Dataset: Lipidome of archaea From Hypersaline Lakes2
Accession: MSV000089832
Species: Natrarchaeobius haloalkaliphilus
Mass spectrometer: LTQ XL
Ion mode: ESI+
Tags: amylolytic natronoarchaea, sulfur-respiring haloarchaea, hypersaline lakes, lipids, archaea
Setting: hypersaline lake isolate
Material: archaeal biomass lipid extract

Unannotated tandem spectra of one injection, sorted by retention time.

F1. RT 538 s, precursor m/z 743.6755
#m/z	relative abundance
225.2661	168
529.4727	95
545.5535	75
563.5836	146
581.4048	200
582.5847	92
683.5288	97
687.6557	266
688.6775	178
705.6044	460
706.6039	290
723.6684	999
724.6452	581
725.5694	169

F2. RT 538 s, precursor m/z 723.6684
#m/z	relative abundance
431.4886	33
493.2569	57
495.5625	42
511.6134	90
512.5309	35
545.6325	59
563.8401	125
567.5295	46
581.4268	70
631.5759	31
687.5841	316
688.6448	129
705.6368	999
706.7521	512

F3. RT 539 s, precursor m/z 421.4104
#m/z	relative abundance
89.0966	140
133.1068	579
151.1248	37
177.1897	175
195.2173	41
221.1877	97
226.9874	46
239.2367	999
240.2606	113
271.2431	167
315.1965	192
333.3615	58
377.3556	79
403.4174	68

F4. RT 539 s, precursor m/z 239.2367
#m/z	relative abundance
133.1732	999
134.1337	60
151.1555	118
195.1223	54

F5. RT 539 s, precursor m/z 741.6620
#m/z	relative abundance
225.2319	126
511.4357	99
517.3881	93
529.4778	121
563.5211	132
581.4352	232
649.6078	77
682.4461	103
683.5860	85
687.6349	295
705.5484	537
706.5811	111
723.6298	999
724.7134	262

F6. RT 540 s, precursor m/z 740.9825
#m/z	relative abundance
493.4385	60
511.5496	64
529.4615	70
545.6141	61
563.5386	124
581.5576	179
669.6860	72
682.5732	95
683.6967	74
687.5739	274
705.6376	520
721.6191	67
723.5704	999
724.6054	58

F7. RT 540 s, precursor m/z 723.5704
#m/z	relative abundance
373.4297	31
495.6530	32
511.5667	71
549.5148	83
563.5134	102
567.5672	41
581.5245	107
649.6786	74
687.6056	315
703.5370	43
704.9164	80
705.6599	999
706.7682	44

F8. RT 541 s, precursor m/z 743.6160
#m/z	relative abundance
225.1710	165
517.6273	87
529.4069	96
563.4830	113
581.5595	229
582.6097	88
683.5300	86
687.5711	260
688.6290	143
705.6680	481
706.5920	260
723.6041	999
724.6308	592
725.7735	155

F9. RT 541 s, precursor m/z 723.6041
#m/z	relative abundance
225.2036	44
493.5015	43
511.5297	123
545.6292	44
549.5541	50
563.5211	145
564.5295	129
581.6271	119
669.9063	44
687.5574	370
688.7236	254
705.7543	999
706.6842	535
707.7465	55

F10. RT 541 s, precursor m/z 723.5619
#m/z	relative abundance
225.2525	66
493.4311	69
511.4760	134
545.4677	52
563.5409	191
581.4620	105
665.5215	60
669.5910	76
687.5294	390
688.5693	98
703.5836	64
704.4931	93
705.6096	999
706.6816	362

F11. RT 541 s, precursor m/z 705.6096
#m/z	relative abundance
493.3894	78
495.4234	52
511.4655	76
545.4617	64
549.3763	105
563.4822	133
565.5364	64
567.5486	51
631.6385	65
669.7342	104
670.7532	48
685.8950	67
687.5875	999
688.6239	298

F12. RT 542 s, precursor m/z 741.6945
#m/z	relative abundance
511.4772	92
517.5488	67
529.4782	74
563.5278	135
581.4336	203
649.5943	60
669.5927	80
682.5378	87
683.6236	116
687.6273	277
705.6275	428
706.5918	120
723.6197	999
724.6780	257

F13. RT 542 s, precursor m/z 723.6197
#m/z	relative abundance
355.3184	46
477.4587	38
495.5319	43
511.3976	102
513.4165	36
545.5395	37
549.5394	47
563.6115	100
581.5251	87
687.7092	418
688.8011	78
704.6104	54
705.6321	999
706.5502	209

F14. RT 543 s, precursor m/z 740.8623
#m/z	relative abundance
225.1965	120
451.4468	71
493.5993	81
517.5320	96
529.6093	85
563.4798	131
581.5185	180
669.5839	71
682.6612	75
683.5603	79
687.6365	296
705.5969	483
721.4650	94
723.5804	999

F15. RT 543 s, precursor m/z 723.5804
#m/z	relative abundance
225.2783	56
511.5131	101
521.6236	33
549.8318	34
563.5359	129
567.6271	33
579.6202	41
581.5411	67
599.5502	39
647.3642	34
687.6608	312
703.5679	117
704.5919	83
705.7094	999

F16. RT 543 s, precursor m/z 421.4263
#m/z	relative abundance
133.1139	543
151.0815	44
177.1747	161
195.1816	48
221.1813	88
227.1217	66
239.2088	999
240.2373	86
271.2890	178
315.1932	189
333.3951	44
377.4003	83
401.3490	46
403.3854	71

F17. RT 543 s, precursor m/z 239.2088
#m/z	relative abundance
133.0728	999
177.1486	239
195.2236	115
221.1764	36

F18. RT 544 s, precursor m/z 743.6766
#m/z	relative abundance
225.2587	156
493.5453	77
511.4042	118
529.4943	82
563.5283	124
581.4888	216
683.5338	101
687.6754	231
688.6306	172
705.6117	504
706.6406	289
723.6302	999
724.5922	557
725.6663	133

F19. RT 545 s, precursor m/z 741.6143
#m/z	relative abundance
225.2106	114
511.5154	82
517.5065	88
529.5535	106
563.4481	193
581.5102	237
682.5367	75
683.6450	119
687.6434	279
705.5977	522
706.6436	141
722.7429	84
723.6896	999
724.7189	209

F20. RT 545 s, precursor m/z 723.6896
#m/z	relative abundance
511.5966	80
549.5468	35
563.5137	129
567.6055	46
581.6113	111
631.7687	35
687.6805	277
688.6221	71
705.5594	999
706.6880	207

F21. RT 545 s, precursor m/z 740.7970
#m/z	relative abundance
225.2599	142
451.4171	81
511.4805	106
529.5336	101
545.6747	81
563.5287	145
581.5712	235
682.6036	151
683.6497	71
687.7570	310
705.5359	587
721.4880	97
723.1252	169
723.7602	999

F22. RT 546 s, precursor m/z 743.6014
#m/z	relative abundance
517.6083	80
529.4363	106
545.4869	70
563.5665	140
581.4839	196
582.4753	103
649.6428	75
687.6373	288
688.5926	165
705.6256	476
706.6783	254
723.6526	999
724.5687	549
725.5818	134

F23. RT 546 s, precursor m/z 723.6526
#m/z	relative abundance
493.4809	51
511.4445	86
512.4243	33
545.6544	53
549.4603	61
563.5400	89
567.6424	43
581.5973	136
631.7694	38
669.7959	42
687.6730	322
688.6005	168
705.6170	999
706.6797	510

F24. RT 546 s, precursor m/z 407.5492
#m/z	relative abundance
89.0943	224
134.1743	40
151.0658	45
177.1590	203
213.2291	83
221.2161	98
239.1729	999
240.2191	112
257.2038	258
301.2892	264
319.3588	60
360.3559	256
361.3732	57
363.3615	107

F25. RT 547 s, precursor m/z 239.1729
#m/z	relative abundance
133.1201	999
177.1339	299
195.0959	118
221.2293	54

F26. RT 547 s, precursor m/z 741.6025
#m/z	relative abundance
225.2180	160
511.6083	90
517.5121	94
529.3856	108
563.6047	133
581.3992	228
669.7354	85
683.5101	115
687.5965	295
705.6201	511
706.6520	127
723.0750	158
723.6935	999
724.6387	240

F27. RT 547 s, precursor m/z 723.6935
#m/z	relative abundance
249.2156	60
493.4740	74
511.4368	110
521.4799	40
545.5496	41
563.5061	139
581.5323	88
665.7512	45
669.6340	84
687.6136	407
688.7600	74
703.7693	70
705.6473	999
706.6298	161

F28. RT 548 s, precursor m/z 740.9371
#m/z	relative abundance
225.2862	104
511.5005	71
517.6691	71
529.4717	71
563.5427	128
581.5542	169
669.8360	60
682.6528	99
683.7403	66
687.5523	235
705.6943	450
721.6165	76
723.5383	999
724.6934	62

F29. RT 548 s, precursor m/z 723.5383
#m/z	relative abundance
493.5118	65
509.9568	35
511.3753	84
523.5914	35
545.7577	32
549.5634	62
563.6203	119
581.1562	55
649.5915	43
669.6351	35
687.7354	380
703.7269	93
704.7783	92
705.6036	999

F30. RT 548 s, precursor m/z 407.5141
#m/z	relative abundance
89.1237	229
133.0876	706
177.2267	211
195.1722	36
213.1415	74
221.1875	79
239.1915	999
240.1863	121
257.2968	268
258.3001	54
301.2652	264
319.2948	44
361.4015	41
363.3394	100

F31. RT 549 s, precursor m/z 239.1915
#m/z	relative abundance
89.1235	816
134.1256	305
177.2272	999
195.1046	264
221.2288	232

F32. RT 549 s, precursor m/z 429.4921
#m/z	relative abundance
215.1531	999
216.2214	116
233.2177	89
335.9981	100
382.3082	312
383.3370	115
393.4038	129
397.2593	170
409.4589	209
410.4517	494
411.2745	549
412.3304	335
413.3039	107
427.4295	184

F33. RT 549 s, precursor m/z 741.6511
#m/z	relative abundance
225.2147	142
493.5073	72
511.4879	89
529.5088	87
563.6314	120
581.6068	216
669.7420	75
683.6389	90
687.5855	271
688.6512	66
705.6688	519
706.6260	133
723.5482	999
724.6216	269

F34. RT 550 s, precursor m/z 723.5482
#m/z	relative abundance
493.6700	61
511.5196	73
545.5473	30
563.6629	80
581.4739	59
649.4871	31
687.7330	271
688.7178	79
705.6268	999
706.6971	149

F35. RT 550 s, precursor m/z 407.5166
#m/z	relative abundance
89.0777	225
97.1012	46
133.0566	643
151.1450	43
177.1968	219
213.0224	84
221.2575	99
239.1904	999
240.2293	84
257.2580	266
301.2827	226
302.3171	41
319.2514	48
363.2523	90

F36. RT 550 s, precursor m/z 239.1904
#m/z	relative abundance
89.0749	999
90.0519	59
151.1810	482
177.1308	568
178.1579	31
196.0643	121
221.1627	255

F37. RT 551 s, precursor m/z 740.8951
#m/z	relative abundance
225.2713	113
493.3873	63
511.5261	73
517.6676	73
529.4130	82
545.4771	56
563.4756	122
581.5709	175
669.7541	67
682.6190	67
687.5295	307
705.6240	500
721.6173	55
723.5690	999

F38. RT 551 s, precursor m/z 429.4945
#m/z	relative abundance
215.2286	999
216.2249	118
336.3885	227
343.3427	116
382.2666	212
383.3307	107
397.3482	266
398.4028	96
409.3613	193
410.3822	364
411.3846	633
412.4560	171
413.4418	91
427.4975	131

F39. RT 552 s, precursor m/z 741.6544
#m/z	relative abundance
225.2541	134
493.4745	73
511.4273	90
517.6661	69
529.6034	104
545.5764	72
563.4841	128
581.4719	217
683.5108	99
687.6849	275
705.5889	423
706.6064	111
723.5738	999
724.7002	267

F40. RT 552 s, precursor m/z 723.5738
#m/z	relative abundance
223.2351	37
301.2421	46
479.5282	52
493.4915	80
495.6601	44
511.4007	107
545.5410	52
563.6133	155
581.4757	141
669.6465	68
687.5959	549
688.6641	73
705.6404	999
706.6502	342

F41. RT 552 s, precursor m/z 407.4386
#m/z	relative abundance
89.0706	225
133.1253	640
151.1530	64
177.1671	215
195.1657	44
213.1451	81
221.2555	94
239.1725	999
240.2096	113
257.2763	259
301.2211	241
302.2784	46
319.3635	81
360.4272	171

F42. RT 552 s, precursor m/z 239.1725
#m/z	relative abundance
89.1168	214
133.1449	999
151.1533	47
195.2000	72
221.1232	55

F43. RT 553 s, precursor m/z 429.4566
#m/z	relative abundance
215.1563	999
216.2547	82
233.1938	83
283.2949	106
323.3539	107
343.1246	156
382.3217	324
393.3961	117
397.4512	357
409.4533	140
410.3530	409
411.4771	371
412.3433	253
413.2319	103

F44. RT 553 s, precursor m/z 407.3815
#m/z	relative abundance
89.0770	231
133.0900	633
151.1765	37
213.2593	49
221.2351	95
239.1636	999
240.2646	100
257.2173	256
258.2692	36
301.2208	265
319.3555	48
363.3832	95

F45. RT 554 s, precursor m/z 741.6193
#m/z	relative abundance
225.2731	152
511.5152	77
517.6811	94
529.5229	85
545.5336	62
563.4492	148
581.5466	200
669.7088	77
683.6124	70
687.6266	268
705.6612	533
706.7034	91
723.5781	999
724.6750	204

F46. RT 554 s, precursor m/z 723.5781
#m/z	relative abundance
477.4502	45
493.5233	39
511.6134	85
513.4261	38
549.7399	43
563.6505	140
564.5306	33
581.5952	121
669.7106	53
687.5620	386
688.6147	47
703.7295	40
705.7457	999
706.7122	147

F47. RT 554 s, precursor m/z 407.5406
#m/z	relative abundance
89.0526	254
111.1510	50
133.1132	697
151.1680	46
177.1550	207
213.1109	58
221.2078	85
239.1614	999
240.2392	89
257.2684	275
301.2580	248
302.2578	39
360.3895	132
363.3192	95

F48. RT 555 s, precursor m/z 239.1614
#m/z	relative abundance
89.1033	317
133.1402	999
134.0258	66
151.0974	108
177.2292	258
178.1342	55
221.1553	107

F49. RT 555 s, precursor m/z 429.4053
#m/z	relative abundance
129.1552	57
179.1625	51
215.1975	999
216.2225	102
343.2834	129
382.3842	254
383.4102	192
393.3516	136
397.4206	393
398.3490	138
409.4416	173
410.4267	356
411.4550	488
412.3211	137

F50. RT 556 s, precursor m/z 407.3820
#m/z	relative abundance
89.0994	219
151.1790	55
177.1559	201
213.2106	55
221.1917	91
239.1736	999
240.2061	91
257.2590	259
258.2576	45
301.2086	222
302.2191	34
319.2689	71

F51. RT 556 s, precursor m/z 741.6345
#m/z	relative abundance
493.5463	78
511.4401	73
517.4276	88
529.5855	85
545.5171	90
563.6788	115
581.3859	210
683.5170	61
687.6144	289
688.6589	69
705.6110	501
706.6267	129
723.6115	999
724.6271	253

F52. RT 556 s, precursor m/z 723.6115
#m/z	relative abundance
225.2688	72
373.3079	55
493.5124	43
545.6213	65
563.4261	154
567.7169	46
581.6454	96
669.7318	49
687.6182	301
688.7875	40
703.6599	41
704.7046	42
705.6794	999
706.6376	216

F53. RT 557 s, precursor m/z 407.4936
#m/z	relative abundance
89.1064	248
97.1048	43
133.1083	658
134.1798	43
177.2296	221
213.2665	56
221.2264	100
239.1313	999
240.2067	97
257.2744	302
258.3152	42
301.2578	236
319.3062	53
363.3599	104

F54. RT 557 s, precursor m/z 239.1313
#m/z	relative abundance
133.1123	999
177.1753	262
195.1607	65

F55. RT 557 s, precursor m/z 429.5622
#m/z	relative abundance
215.2143	999
216.2406	127
283.3049	107
343.4160	108
382.2541	245
383.2661	98
397.3759	571
398.4289	175
409.4247	169
410.4136	445
411.3206	370
412.2669	176
413.3208	107
427.4227	103

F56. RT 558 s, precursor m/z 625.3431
#m/z	relative abundance
281.2449	108
367.2836	713
368.2809	131
453.2777	790
454.3982	148
539.3166	999
540.3738	264
541.4120	57
606.1817	123
607.4903	55

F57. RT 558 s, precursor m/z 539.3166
#m/z	relative abundance
195.1141	34
281.1789	424
282.3024	139
367.2574	978
368.2940	98
453.3133	999
454.2417	59

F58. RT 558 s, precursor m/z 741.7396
#m/z	relative abundance
225.2813	151
493.5764	65
511.4073	70
517.4878	89
529.4564	86
545.5187	67
563.6059	122
581.4305	209
683.5824	78
687.6429	283
705.5972	474
706.7504	162
723.5975	999
724.6337	299

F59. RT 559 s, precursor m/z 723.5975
#m/z	relative abundance
225.2524	54
373.2303	46
493.5703	54
511.4037	69
545.5885	37
549.5188	57
563.5488	103
581.4992	107
613.5007	38
631.6456	38
687.6728	238
688.6596	73
705.5364	999
706.6617	265

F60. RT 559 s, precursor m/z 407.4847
#m/z	relative abundance
89.1103	198
133.0660	628
177.1122	192
213.0600	67
221.1290	95
239.2122	999
240.1861	88
257.2458	268
258.3018	48
301.2528	251
319.2927	52
361.4470	37
363.4365	82

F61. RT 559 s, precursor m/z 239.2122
#m/z	relative abundance
133.1360	999
151.1989	110
177.1396	327
195.2320	38
221.2285	85

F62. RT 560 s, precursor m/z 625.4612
#m/z	relative abundance
195.1820	33
281.2655	120
367.2123	808
368.2126	100
453.3233	826
454.4150	161
539.2850	999
540.2933	259
541.3383	57
606.0696	77
607.2779	51

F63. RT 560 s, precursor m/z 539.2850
#m/z	relative abundance
195.1812	49
281.1504	537
282.1637	49
367.3295	999
368.3551	108
453.3065	831
454.2760	159

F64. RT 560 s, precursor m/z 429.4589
#m/z	relative abundance
215.2085	999
216.2405	119
283.3330	83
343.3640	104
382.4367	165
393.0947	121
397.3439	731
398.4722	293
409.3696	114
410.4897	523
411.3388	340
412.3371	250
413.3089	59
427.3878	189

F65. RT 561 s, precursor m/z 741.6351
#m/z	relative abundance
225.1580	150
493.4250	77
517.4290	93
529.5078	100
545.5363	95
563.4812	142
581.4924	215
669.7740	71
683.5665	81
687.6393	303
705.5482	523
706.6719	137
723.7136	999
724.6910	244

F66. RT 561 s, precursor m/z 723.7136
#m/z	relative abundance
373.4157	64
493.4247	67
511.5570	110
545.5961	48
549.6006	54
563.4785	101
567.7512	46
581.4252	62
583.5548	47
687.6559	413
688.6964	55
705.0029	171
705.6863	999
706.7831	156

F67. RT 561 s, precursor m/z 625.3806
#m/z	relative abundance
281.2385	124
367.2383	760
368.2785	128
453.2903	784
454.3565	177
539.3558	999
540.3559	257
541.3788	40
606.0265	99
606.9858	46

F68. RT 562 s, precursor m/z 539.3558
#m/z	relative abundance
195.1380	70
281.1959	463
282.2223	94
367.3025	999
368.0914	93
439.4480	58
440.5137	42
453.4418	757
454.3920	230
455.3918	60

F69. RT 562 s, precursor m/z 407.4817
#m/z	relative abundance
89.0797	213
111.0794	45
133.0755	695
134.1191	39
177.1117	220
213.1078	83
221.2455	93
239.1552	999
240.1775	95
257.2567	261
258.2874	36
301.3024	235
319.3166	59
360.3886	256

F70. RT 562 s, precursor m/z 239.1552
#m/z	relative abundance
89.0745	213
133.0535	999
134.1673	75
151.1948	68
177.1044	277
195.2465	68

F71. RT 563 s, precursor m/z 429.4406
#m/z	relative abundance
215.2125	999
216.2217	71
283.2208	92
336.4127	90
343.2045	134
382.2902	353
393.2383	130
397.3240	736
398.3763	220
409.4644	151
411.3927	344
412.2102	131
413.1887	64
427.3008	127

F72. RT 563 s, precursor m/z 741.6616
#m/z	relative abundance
225.1848	160
517.4109	97
529.5204	83
545.5580	76
563.4568	135
581.5643	227
669.5812	79
687.7133	302
688.7132	81
705.5276	586
706.6434	148
722.6895	76
723.6452	999
724.7238	291

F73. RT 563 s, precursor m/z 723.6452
#m/z	relative abundance
225.2721	41
373.4196	106
509.6075	41
511.5858	99
513.0620	41
563.5173	147
581.7184	66
669.7808	77
687.6032	314
688.6099	52
703.5588	41
704.4841	41
705.6776	999
706.7731	259

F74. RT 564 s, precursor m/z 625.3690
#m/z	relative abundance
195.1871	33
281.1588	133
367.2600	936
368.2683	151
369.4205	39
453.2625	876
454.2798	195
539.3438	999
540.4220	374
541.4274	57
605.7811	81
606.5749	96
607.5260	54

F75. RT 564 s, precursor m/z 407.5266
#m/z	relative abundance
133.1407	690
151.1338	44
177.1695	197
195.1442	38
213.0779	61
221.1654	106
239.2444	999
257.2128	230
301.1853	228
302.2714	47
319.3695	59
360.3758	298
361.4308	66
363.4053	97

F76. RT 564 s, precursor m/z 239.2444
#m/z	relative abundance
133.0813	999
151.1360	120
177.1981	170
195.2222	42

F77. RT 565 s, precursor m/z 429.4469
#m/z	relative abundance
179.1910	53
215.1958	999
216.2198	113
283.3055	79
343.3699	109
382.2613	229
393.4208	93
397.3753	745
398.3297	275
409.3131	106
410.3408	220
411.2902	283
412.3105	164
427.4700	89

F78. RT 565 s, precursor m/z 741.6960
#m/z	relative abundance
511.4612	96
517.4227	137
529.4437	93
545.5030	88
563.5443	155
581.4522	247
669.5795	78
687.6591	325
688.6467	97
705.6755	549
706.6448	156
722.9937	201
723.6404	999
724.5891	337

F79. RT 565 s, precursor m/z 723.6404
#m/z	relative abundance
373.4511	55
493.3920	67
511.4928	67
549.6224	39
563.5988	148
567.6982	45
581.6144	79
669.6402	52
687.7477	277
688.6906	71
703.7296	73
705.6132	999
706.7900	232

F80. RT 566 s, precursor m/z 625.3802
#m/z	relative abundance
281.1140	109
367.1535	700
368.2610	156
369.3699	43
453.2588	762
454.2529	139
539.2850	999
540.2797	222
541.3218	49
605.6491	47
606.3970	102
607.5132	65

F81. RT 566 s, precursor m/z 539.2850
#m/z	relative abundance
195.1688	36
281.1898	533
367.2707	999
453.3026	838
454.2899	318

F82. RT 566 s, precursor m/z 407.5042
#m/z	relative abundance
133.1158	690
151.0969	46
177.1528	206
213.0938	88
221.1335	99
239.1911	999
240.2883	88
257.2567	242
258.2947	40
301.2088	227
302.3114	42
360.3835	375
389.3386	34

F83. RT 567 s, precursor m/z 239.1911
#m/z	relative abundance
177.1195	999
195.1662	84
221.1024	92

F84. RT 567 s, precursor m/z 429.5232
#m/z	relative abundance
179.1635	46
215.1880	999
216.2451	110
283.2309	95
343.2711	95
382.2356	143
393.4212	60
397.3090	620
398.4223	197
409.4330	112
410.3978	108
411.3637	260
412.3210	104
427.4217	98

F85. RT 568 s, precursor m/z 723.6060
#m/z	relative abundance
373.2716	71
511.3003	92
525.4832	42
545.5978	36
549.5649	56
563.5112	169
581.6550	56
582.4118	37
687.7045	311
688.6587	102
703.4408	69
704.7596	48
705.6024	999
706.6064	181

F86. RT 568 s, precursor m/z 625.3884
#m/z	relative abundance
281.2158	104
367.3329	734
368.3308	120
393.2467	39
453.2972	718
454.3098	157
539.3029	968
540.3926	233
541.4223	70
605.5696	62
606.3588	98
607.3859	95
623.6166	36
625.3926	999

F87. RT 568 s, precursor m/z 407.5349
#m/z	relative abundance
89.0738	222
133.1092	662
134.1739	43
151.1937	44
177.1743	197
221.2468	83
239.1983	999
240.2915	109
257.2597	252
301.2534	240
302.3736	49
360.4386	479
361.4418	133
363.3922	108

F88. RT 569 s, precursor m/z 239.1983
#m/z	relative abundance
89.0882	824
131.1023	35
151.1725	361
177.1806	999
195.1893	289
221.1623	279

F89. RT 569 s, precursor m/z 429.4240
#m/z	relative abundance
215.2496	999
283.2638	107
325.1934	36
343.2853	124
382.2006	131
383.3773	58
393.4248	86
397.3424	537
398.4079	172
409.3964	76
410.4928	132
411.4132	207
412.3663	107
427.4200	58

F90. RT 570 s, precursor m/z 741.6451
#m/z	relative abundance
225.1043	144
511.3488	76
517.4587	79
529.4813	85
563.4669	141
581.4594	238
669.6348	77
687.6954	274
705.5325	538
706.5886	138
721.6513	77
722.8364	109
723.6973	999
724.6324	255

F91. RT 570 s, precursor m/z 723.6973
#m/z	relative abundance
373.2410	103
495.3034	38
511.3308	79
545.5073	54
563.5690	100
567.4993	50
581.5265	78
631.7071	38
669.5689	50
687.5960	353
688.5369	45
703.6064	102
705.6143	999
706.6537	142
